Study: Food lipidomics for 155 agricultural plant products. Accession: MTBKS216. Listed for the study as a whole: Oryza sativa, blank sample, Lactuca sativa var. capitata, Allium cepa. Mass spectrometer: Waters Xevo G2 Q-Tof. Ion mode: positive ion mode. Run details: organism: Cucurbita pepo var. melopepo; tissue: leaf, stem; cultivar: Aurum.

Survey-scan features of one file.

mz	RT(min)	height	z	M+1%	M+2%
745.524	6.99	5.9e2	-	-	-
907.535	6.99	3.9e2	-	-	-
596.591	6.99	3.6e2	-	-	-
884.711	7.00	1.3e3	1	48	-
637.641	7.00	6.9e2	-	-	-
803.519	7.00	4.8e2	-	-	-
413.803	7.00	3.9e2	-	-	-
1460.958	7.00	3.5e2	-	-	-
1462.999	7.00	3.2e2	-	-	-
573.472	7.00	2.9e2	-	-	-
747.620	7.02	8.6e2	-	-	-
746.516	7.03	4.0e2	-	-	-
865.701	7.04	1.1e3	-	-	-
636.640	7.04	1.1e3	-	-	-
537.426	7.04	9.4e2	-	-	-
870.610	7.04	6.1e2	-	-	-
580.464	7.04	5.6e2	-	-	-
711.477	7.04	5.0e2	-	-	-
784.572	7.04	4.6e2	-	-	-
673.477	7.04	2.9e2	-	-	-
941.649	7.05	1.2e3	1	51	-
689.494	7.05	8.3e2	-	-	-
549.541	7.05	7.1e2	-	-	-
552.424	7.05	5.3e2	-	-	-
1464.979	7.05	4.4e2	-	-	-
339.341	7.05	4.3e2	-	-	-
778.523	7.05	3.2e2	-	-	-
259.244	7.05	3.0e2	-	-	-
830.627	7.05	2.9e2	-	-	-
1010.807	7.06	1.3e3	-	-	-
902.508	7.06	1.1e3	-	-	-
888.758	7.06	4.5e2	-	-	-
545.516	7.07	1.3e3	-	-	-
904.542	7.07	1.2e3	-	-	-
1010.849	7.07	1.2e3	-	-	-
778.626	7.07	5.5e2	-	-	-
259.238	7.07	3.9e2	-	-	-
712.490	7.09	9.2e2	-	-	-
840.691	7.09	7.6e2	-	-	-
188.959	7.09	7.0e2	-	-	-
882.712	7.09	6.6e2	-	-	-
873.549	7.09	5.9e2	-	-	-
191.181	7.09	5.8e2	-	-	-
826.671	7.09	5.7e2	-	-	-
392.281	7.09	3.9e2	-	-	-
771.688	7.09	3.4e2	-	-	-
868.770	7.09	3.2e2	-	-	-
546.529	7.12	1.0e3	-	-	-
1465.987	7.12	7.5e2	-	-	-
543.491	7.12	5.9e2	-	-	-
714.502	7.12	5.9e2	-	-	-
149.134	7.12	3.6e2	-	-	-
1020.810	7.14	1.3e3	-	-	-
960.761	7.14	1.1e3	-	-	-
892.540	7.14	6.0e2	-	-	-
979.778	7.14	5.1e2	-	-	-
1008.810	7.14	4.4e2	-	-	-
749.646	7.14	4.0e2	-	-	-
338.344	7.14	3.9e2	-	-	-
905.736	7.16	1.1e3	-	-	-
946.750	7.16	9.3e2	-	-	-
919.745	7.16	8.6e2	-	-	-
695.461	7.16	4.6e2	-	-	-
948.766	7.16	4.0e2	-	-	-
716.518	7.16	3.8e2	-	-	-
964.774	7.16	3.8e2	-	-	-
899.662	7.16	3.2e2	-	-	-
1021.815	7.18	1.4e3	-	-	-
1020.829	7.19	8.0e2	-	-	-
961.772	7.19	5.5e2	-	-	-
895.561	7.19	3.5e2	-	-	-
688.495	7.20	1.4e3	1	53	-
1036.842	7.20	1.2e3	1	55	36
852.710	7.20	1.1e3	-	-	-
559.539	7.20	9.6e2	-	-	-
190.956	7.20	7.4e2	-	-	-
409.384	7.20	3.5e2	-	-	-
577.573	7.21	8.0e2	-	-	-
699.676	7.21	6.9e2	1	41	-
917.727	7.21	4.2e2	-	-	-
896.544	7.21	3.5e2	-	-	-
169.133	7.21	3.4e2	-	-	-
784.529	7.21	3.2e2	-	-	-
652.632	7.22	7.1e2	-	-	-
552.436	7.22	5.6e2	-	-	-
703.602	7.22	5.0e2	-	-	-
806.651	7.22	3.0e2	-	-	-
748.686	7.23	9.3e2	1	49	-
879.729	7.23	8.9e2	-	-	-
576.560	7.23	8.0e2	-	-	-
981.800	7.23	6.0e2	-	-	-
129.105	7.23	5.2e2	-	-	-
880.716	7.23	4.5e2	-	-	-
711.472	7.23	3.0e2	-	-	-
559.549	7.24	1.3e3	-	-	-
551.414	7.24	7.0e2	-	-	-
534.514	7.24	6.9e2	-	-	-
149.930	7.24	5.5e2	-	-	-
914.775	7.24	8.9e2	-	-	-
654.396	7.24	6.4e2	-	-	-
